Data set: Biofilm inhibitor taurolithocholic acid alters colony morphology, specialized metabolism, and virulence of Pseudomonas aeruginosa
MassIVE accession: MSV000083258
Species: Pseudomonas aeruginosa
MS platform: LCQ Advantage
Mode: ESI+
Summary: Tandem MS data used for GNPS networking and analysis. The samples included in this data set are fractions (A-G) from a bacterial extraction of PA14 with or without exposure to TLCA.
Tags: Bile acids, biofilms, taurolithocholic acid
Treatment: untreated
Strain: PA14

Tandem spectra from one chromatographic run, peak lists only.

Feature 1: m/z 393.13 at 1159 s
small peaks [below 15%]: 112.82 / 163.15 / 260.49 / 261.57 / 262.43 / 280.68. mid-size peaks [15-50%]: 151.03 / 167.74 / 168.63 / 278.72. big peaks [above 50% of base peak]: 149.01 / 150.01 / 166.71 / 279.79.

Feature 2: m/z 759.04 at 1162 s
small peaks [below 15%]: 266.85 / 282.22 / 297.28 / 299.58 / 312.48 / 325.27 / 344.27 / 356.78 / 357.95 / 414.72 / 415.79 / 503.81. mid-size peaks [15-50%]: 280.98 / 358.62 / 428.82 / 502.79. big peaks [above 50% of base peak]: 298.51.

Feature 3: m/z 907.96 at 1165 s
small peaks [below 15%]: 298.19 / 325.22 / 326.17 / 502.81. mid-size peaks [15-50%]: 284.67 / 327.06 / 342.53 / 354.90 / 355.96 / 356.92 / 357.98 / 359.46 / 360.39 / 372.50 / 430.79. big peaks [above 50% of base peak]: 358.64 / 428.81 / 429.87.

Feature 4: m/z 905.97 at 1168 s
small peaks [below 15%]: 264.81 / 280.93 / 284.70 / 297.90 / 312.58 / 340.78 / 342.26 / 356.64 / 357.53 / 414.93 / 502.76 / 887.48. mid-size peaks [15-50%]: 298.60 / 325.17 / 372.48. big peaks [above 50% of base peak]: 354.84 / 358.55 / 428.79.

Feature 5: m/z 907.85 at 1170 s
small peaks [below 15%]: 299.19 / 312.72 / 324.94 / 344.89 / 355.80 / 356.68 / 360.27 / 373.49 / 386.57 / 461.51 / 823.07. mid-size peaks [15-50%]: 298.43 / 354.85 / 359.46 / 430.72. big peaks [above 50% of base peak]: 358.31 / 428.80 / 429.87.

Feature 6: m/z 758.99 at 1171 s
small peaks [below 15%]: 237.99 / 266.81 / 282.74 / 297.92 / 299.61 / 312.51 / 325.11 / 344.71 / 355.00 / 357.83 / 359.64 / 372.43. mid-size peaks [15-50%]: 280.90 / 358.49 / 414.85 / 428.75 / 502.77. big peaks [above 50% of base peak]: 298.57.

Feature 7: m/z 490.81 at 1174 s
small peaks [below 15%]: 248.68 / 265.88 / 272.48 / 278.85 / 280.50 / 284.09 / 347.89 / 378.02 / 399.10 / 408.14 / 414.37 / 445.70 / 466.98. mid-size peaks [15-50%]: 410.57. big peaks [above 50% of base peak]: 266.53 / 378.77.

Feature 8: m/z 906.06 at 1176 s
small peaks [below 15%]: 266.97 / 280.97 / 284.85 / 298.52 / 324.97 / 340.87 / 342.36 / 356.58 / 502.51 / 634.92 / 692.45 / 858.79. mid-size peaks [15-50%]: 354.81 / 372.47. big peaks [above 50% of base peak]: 358.37 / 428.76.

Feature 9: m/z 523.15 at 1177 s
mid-size peaks [15-50%]: 190.02 / 300.63 / 310.98 / 333.91 / 347.14 / 364.97 / 368.91 / 377.71 / 381.71 / 396.49 / 412.46 / 425.54 / 455.06 / 476.63 / 495.97 / 502.81. big peaks [above 50% of base peak]: 283.61 / 409.71.

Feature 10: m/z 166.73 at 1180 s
small peaks [below 15%]: 74.00 / 108.92 / 109.85 / 121.03 / 134.68 / 166.58. mid-size peaks [15-50%]: 119.89. big peaks [above 50% of base peak]: 148.99.

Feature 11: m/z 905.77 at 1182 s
small peaks [below 15%]: 266.71 / 282.46 / 284.55 / 298.76 / 312.51 / 325.32 / 340.90 / 344.58 / 356.50 / 418.63 / 432.56 / 460.53 / 719.28 / 813.60. mid-size peaks [15-50%]: 354.81 / 372.45. big peaks [above 50% of base peak]: 358.55 / 428.83.

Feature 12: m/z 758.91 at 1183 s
small peaks [below 15%]: 296.40 / 299.61 / 341.07 / 344.61 / 370.81 / 372.47 / 429.77. mid-size peaks [15-50%]: 266.76 / 280.93 / 282.26 / 312.66 / 354.84 / 358.50 / 414.83. big peaks [above 50% of base peak]: 298.01 / 298.68 / 428.77 / 502.76.

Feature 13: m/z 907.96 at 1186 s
small peaks [below 15%]: 284.13 / 286.60 / 324.81 / 326.00 / 356.66 / 360.35 / 372.60 / 373.60 / 414.78. mid-size peaks [15-50%]: 298.74 / 343.19 / 355.83 / 359.59 / 430.79. big peaks [above 50% of base peak]: 354.82 / 358.50 / 428.82 / 429.81.

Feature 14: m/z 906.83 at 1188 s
small peaks [below 15%]: 284.56 / 296.86 / 312.66 / 325.09 / 340.88 / 357.34 / 359.51 / 373.47 / 428.24 / 429.67 / 738.18. mid-size peaks [15-50%]: 298.58 / 342.31 / 354.92 / 356.22 / 372.56. big peaks [above 50% of base peak]: 358.48 / 428.86.

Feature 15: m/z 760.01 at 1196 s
small peaks [below 15%]: 297.77 / 342.54 / 415.87. mid-size peaks [15-50%]: 266.89 / 280.91 / 281.88 / 312.64 / 313.71 / 358.81 / 359.82 / 428.78 / 429.85 / 430.89 / 502.75 / 503.79 / 504.86. big peaks [above 50% of base peak]: 298.58 / 299.67.

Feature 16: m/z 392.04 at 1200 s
small peaks [below 15%]: 150.07. mid-size peaks [15-50%]: 260.44. big peaks [above 50% of base peak]: 148.97 / 166.78 / 278.72.

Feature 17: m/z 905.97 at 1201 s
small peaks [below 15%]: 284.57 / 312.53 / 340.84 / 341.92 / 344.45 / 357.02 / 440.17 / 502.95. mid-size peaks [15-50%]: 298.50 / 325.02 / 354.88 / 358.44 / 372.56. big peaks [above 50% of base peak]: 428.87.

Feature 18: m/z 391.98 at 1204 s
small peaks [below 15%]: 163.03 / 260.08 / 260.70. mid-size peaks [15-50%]: 166.73. big peaks [above 50% of base peak]: 149.02 / 278.72.

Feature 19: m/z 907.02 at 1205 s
small peaks [below 15%]: 266.97 / 281.05 / 284.76 / 298.39 / 342.16 / 344.23 / 355.89 / 356.56 / 359.58 / 386.38 / 460.46. mid-size peaks [15-50%]: 325.04 / 354.86 / 358.05 / 358.69 / 372.56 / 429.89. big peaks [above 50% of base peak]: 428.83.

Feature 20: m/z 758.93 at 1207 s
small peaks [below 15%]: 299.55 / 342.09 / 344.51 / 354.70 / 357.72 / 372.50 / 386.52 / 429.88. mid-size peaks [15-50%]: 266.92 / 280.94 / 282.48 / 312.56 / 358.56 / 414.83 / 428.76. big peaks [above 50% of base peak]: 298.55 / 502.79.

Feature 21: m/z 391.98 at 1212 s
small peaks [below 15%]: 260.00 / 260.67. mid-size peaks [15-50%]: 166.72. big peaks [above 50% of base peak]: 148.98 / 278.72.

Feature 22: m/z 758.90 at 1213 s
small peaks [below 15%]: 264.86 / 266.63 / 282.60 / 296.78 / 299.58 / 342.57 / 344.41 / 355.11 / 356.72 / 372.60 / 414.76 / 460.60. mid-size peaks [15-50%]: 280.92 / 312.60 / 358.48 / 428.78 / 502.76. big peaks [above 50% of base peak]: 298.55.

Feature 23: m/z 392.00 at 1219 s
small peaks [below 15%]: 163.01 / 180.64 / 278.14. mid-size peaks [15-50%]: 260.49. big peaks [above 50% of base peak]: 149.00 / 166.75 / 278.75.

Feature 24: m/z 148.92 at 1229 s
small peaks [below 15%]: 120.91 / 129.77 / 148.71. mid-size peaks [15-50%]: 134.62. big peaks [above 50% of base peak]: 116.67.

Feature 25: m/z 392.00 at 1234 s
small peaks [below 15%]: 180.69 / 260.54 / 279.75. big peaks [above 50% of base peak]: 148.99 / 166.75 / 278.78.

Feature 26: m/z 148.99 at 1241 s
small peaks [below 15%]: 102.69 / 104.79 / 106.88 / 148.64. mid-size peaks [15-50%]: 134.56. big peaks [above 50% of base peak]: 116.54.

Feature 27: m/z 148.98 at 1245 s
small peaks [below 15%]: 105.10 / 120.90 / 129.71 / 130.89 / 148.92. mid-size peaks [15-50%]: 134.52. big peaks [above 50% of base peak]: 116.66.

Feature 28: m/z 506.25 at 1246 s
small peaks [below 15%]: 360.78 / 379.39 / 432.45 / 452.15 / 488.49 / 506.12. mid-size peaks [15-50%]: 301.73 / 305.83 / 334.34 / 362.76 / 420.61 / 489.10 / 498.36. big peaks [above 50% of base peak]: 355.74.

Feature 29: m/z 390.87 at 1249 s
small peaks [below 15%]: 180.79 / 260.47 / 278.05. mid-size peaks [15-50%]: 166.75. big peaks [above 50% of base peak]: 149.02 / 278.74.

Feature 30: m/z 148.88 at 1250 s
mid-size peaks [15-50%]: 148.65. big peaks [above 50% of base peak]: 116.58 / 134.50.

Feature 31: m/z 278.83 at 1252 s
small peaks [below 15%]: 133.61 / 164.92 / 180.59 / 198.91 / 203.48 / 208.96 / 232.71 / 264.75 / 267.04 / 279.03. mid-size peaks [15-50%]: 204.67. big peaks [above 50% of base peak]: 148.72 / 166.80.

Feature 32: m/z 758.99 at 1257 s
small peaks [below 15%]: 266.91 / 282.39 / 299.66 / 344.58 / 355.77 / 359.54 / 372.06 / 372.81 / 414.75 / 429.58 / 433.95 / 503.46. mid-size peaks [15-50%]: 280.94 / 312.61 / 358.48 / 428.73 / 502.66. big peaks [above 50% of base peak]: 298.52.

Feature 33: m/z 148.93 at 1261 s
small peaks [below 15%]: 101.94 / 104.96 / 129.75 / 147.29. mid-size peaks [15-50%]: 134.53. big peaks [above 50% of base peak]: 116.61.

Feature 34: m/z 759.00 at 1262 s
small peaks [below 15%]: 265.03 / 296.73 / 297.73 / 354.83 / 372.45 / 429.83 / 503.68 / 534.40. mid-size peaks [15-50%]: 266.79 / 280.89 / 282.71 / 299.53 / 312.51 / 358.55 / 414.83 / 428.80 / 502.79. big peaks [above 50% of base peak]: 298.52.

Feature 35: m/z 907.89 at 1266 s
small peaks [below 15%]: 280.82 / 298.30 / 299.20 / 324.89 / 326.06 / 372.68 / 373.67 / 460.81. mid-size peaks [15-50%]: 284.64 / 355.85 / 356.86 / 359.54 / 360.31 / 430.78. big peaks [above 50% of base peak]: 354.90 / 358.45 / 428.82 / 429.87.

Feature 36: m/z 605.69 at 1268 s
small peaks [below 15%]: 250.96 / 348.84 / 380.74 / 385.35 / 390.64 / 410.40 / 426.18 / 464.48 / 477.25 / 478.59 / 494.86 / 519.64. mid-size peaks [15-50%]: 313.66 / 369.98 / 425.43 / 493.37. big peaks [above 50% of base peak]: 549.33 / 594.97.

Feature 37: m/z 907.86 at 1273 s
small peaks [below 15%]: 298.46 / 299.50 / 329.18 / 341.21 / 342.04 / 356.75 / 360.59 / 372.75 / 447.79 / 890.57. mid-size peaks [15-50%]: 325.28 / 354.84 / 355.90 / 359.45 / 430.74. big peaks [above 50% of base peak]: 358.32 / 428.79 / 429.86.

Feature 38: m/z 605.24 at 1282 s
small peaks [below 15%]: 306.46 / 313.94 / 351.29 / 387.48 / 438.68 / 464.72 / 514.07 / 596.01 / 605.27. mid-size peaks [15-50%]: 369.55 / 425.56 / 482.66 / 492.93. big peaks [above 50% of base peak]: 549.14 / 595.05.

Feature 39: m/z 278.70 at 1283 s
small peaks [below 15%]: 112.76 / 230.77 / 246.94. mid-size peaks [15-50%]: 148.96 / 237.20 / 242.71. big peaks [above 50% of base peak]: 166.76.

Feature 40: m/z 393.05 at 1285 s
small peaks [below 15%]: 113.13 / 150.92 / 181.97 / 260.34 / 260.97 / 262.57. mid-size peaks [15-50%]: 167.80 / 261.61 / 278.74 / 280.79. big peaks [above 50% of base peak]: 149.01 / 150.01 / 166.73 / 279.77.

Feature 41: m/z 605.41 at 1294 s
small peaks [below 15%]: 257.57 / 313.37 / 362.33 / 369.84 / 384.74 / 410.06 / 417.79 / 437.31 / 478.43 / 482.81 / 514.29 / 596.07. mid-size peaks [15-50%]: 425.57 / 493.27 / 549.33. big peaks [above 50% of base peak]: 595.07.

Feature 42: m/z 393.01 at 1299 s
small peaks [below 15%]: 164.00 / 168.72 / 180.75 / 181.77 / 260.38 / 261.59. mid-size peaks [15-50%]: 150.05 / 151.00 / 166.72 / 167.78 / 278.73 / 280.81. big peaks [above 50% of base peak]: 149.00 / 279.72.

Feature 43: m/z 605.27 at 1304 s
small peaks [below 15%]: 278.75 / 313.64 / 328.67 / 362.56 / 370.86 / 437.01 / 440.03 / 441.17 / 549.91. mid-size peaks [15-50%]: 369.55 / 425.65 / 482.86 / 493.12 / 549.11. big peaks [above 50% of base peak]: 595.03.

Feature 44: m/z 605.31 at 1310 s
small peaks [below 15%]: 362.23 / 371.01 / 437.16 / 482.92 / 513.98. mid-size peaks [15-50%]: 369.42 / 425.78 / 549.20. big peaks [above 50% of base peak]: 493.04 / 595.04.

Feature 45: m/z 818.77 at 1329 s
small peaks [below 15%]: 357.10 / 612.40 / 657.30 / 661.44 / 670.91 / 684.86 / 697.51. mid-size peaks [15-50%]: 551.35 / 687.86 / 783.66 / 786.30. big peaks [above 50% of base peak]: 686.44.

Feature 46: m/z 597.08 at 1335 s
mid-size peaks [15-50%]: 193.41 / 305.46 / 310.92 / 319.44 / 361.62 / 386.61 / 448.06 / 455.00 / 480.28 / 494.83 / 497.60 / 498.54. big peaks [above 50% of base peak]: 354.24 / 417.67 / 466.93 / 484.78 / 541.07 / 578.81.

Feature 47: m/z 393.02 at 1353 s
small peaks [below 15%]: 112.67 / 181.68 / 260.26 / 261.50 / 280.86. mid-size peaks [15-50%]: 166.77 / 167.74 / 278.72. big peaks [above 50% of base peak]: 148.99 / 150.03 / 279.74.

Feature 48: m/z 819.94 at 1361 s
small peaks [below 15%]: 262.57 / 708.08 / 803.31. mid-size peaks [15-50%]: 429.14 / 482.75 / 746.37 / 771.17 / 773.51. big peaks [above 50% of base peak]: 615.39 / 747.00 / 819.56.

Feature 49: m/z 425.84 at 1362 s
small peaks [below 15%]: 407.36 / 425.83. mid-size peaks [15-50%]: 238.40 / 278.53 / 381.02 / 382.37. big peaks [above 50% of base peak]: 363.87.

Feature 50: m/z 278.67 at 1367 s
small peaks [below 15%]: 162.79 / 204.47. big peaks [above 50% of base peak]: 148.96 / 166.30 / 166.92.

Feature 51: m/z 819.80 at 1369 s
small peaks [below 15%]: 444.57 / 649.91 / 667.25 / 747.30. mid-size peaks [15-50%]: 366.18 / 625.90 / 645.36 / 741.84 / 783.06. big peaks [above 50% of base peak]: 786.03.

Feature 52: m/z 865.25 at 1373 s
small peaks [below 15%]: 316.89 / 348.66 / 352.47 / 362.73 / 366.14 / 380.39 / 479.38 / 484.68 / 490.15 / 492.84 / 504.34. mid-size peaks [15-50%]: 334.56 / 491.08 / 503.44 / 506.56. big peaks [above 50% of base peak]: 475.06 / 492.23 / 505.93.

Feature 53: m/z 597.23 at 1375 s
mid-size peaks [15-50%]: 193.61 / 241.12 / 249.46 / 298.52 / 305.62 / 374.98 / 425.60 / 466.48 / 480.50 / 542.16 / 560.75 / 580.72 / 592.69. big peaks [above 50% of base peak]: 354.48 / 361.61 / 386.35 / 448.48 / 579.02.

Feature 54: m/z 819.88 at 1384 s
small peaks [below 15%]: 354.61 / 508.13 / 550.61 / 563.81 / 656.58 / 743.28 / 773.25. mid-size peaks [15-50%]: 493.03 / 544.15 / 624.25 / 783.58 / 805.11. big peaks [above 50% of base peak]: 776.41 / 801.02.

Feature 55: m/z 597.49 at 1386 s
mid-size peaks [15-50%]: 250.65 / 278.85 / 305.64 / 310.60 / 467.73 / 480.63 / 482.84 / 484.06 / 485.12 / 541.57 / 591.02. big peaks [above 50% of base peak]: 354.77 / 361.67 / 417.85 / 466.91 / 497.74 / 540.95 / 578.93.

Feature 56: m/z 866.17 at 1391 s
small peaks [below 15%]: 316.96 / 348.69 / 362.68 / 366.15 / 366.84 / 380.59 / 475.96 / 489.82 / 493.44 / 504.76. mid-size peaks [15-50%]: 334.65 / 352.35 / 490.67 / 491.84 / 492.51 / 506.72. big peaks [above 50% of base peak]: 475.01 / 506.02.

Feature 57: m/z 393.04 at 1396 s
small peaks [below 15%]: 112.63 / 150.88 / 163.22 / 180.71 / 260.44 / 261.17 / 261.80 / 280.55. mid-size peaks [15-50%]: 167.73 / 278.85. big peaks [above 50% of base peak]: 148.98 / 150.04 / 166.75 / 279.72.

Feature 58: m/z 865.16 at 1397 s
small peaks [below 15%]: 334.39 / 335.04 / 351.29 / 351.89 / 366.35 / 393.51 / 394.19 / 488.93 / 490.44 / 499.13 / 505.04 / 505.66 / 706.40. mid-size peaks [15-50%]: 348.68 / 380.27 / 491.67. big peaks [above 50% of base peak]: 475.01 / 506.37.

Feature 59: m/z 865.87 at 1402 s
small peaks [below 15%]: 316.89 / 334.69 / 351.53 / 352.48 / 366.36 / 380.64 / 490.95 / 492.63 / 503.81 / 504.60 / 505.37. mid-size peaks [15-50%]: 491.98. big peaks [above 50% of base peak]: 475.04 / 506.35.

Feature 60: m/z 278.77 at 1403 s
small peaks [below 15%]: 134.55 / 180.91 / 220.62 / 268.54. mid-size peaks [15-50%]: 148.87 / 204.72. big peaks [above 50% of base peak]: 166.68.
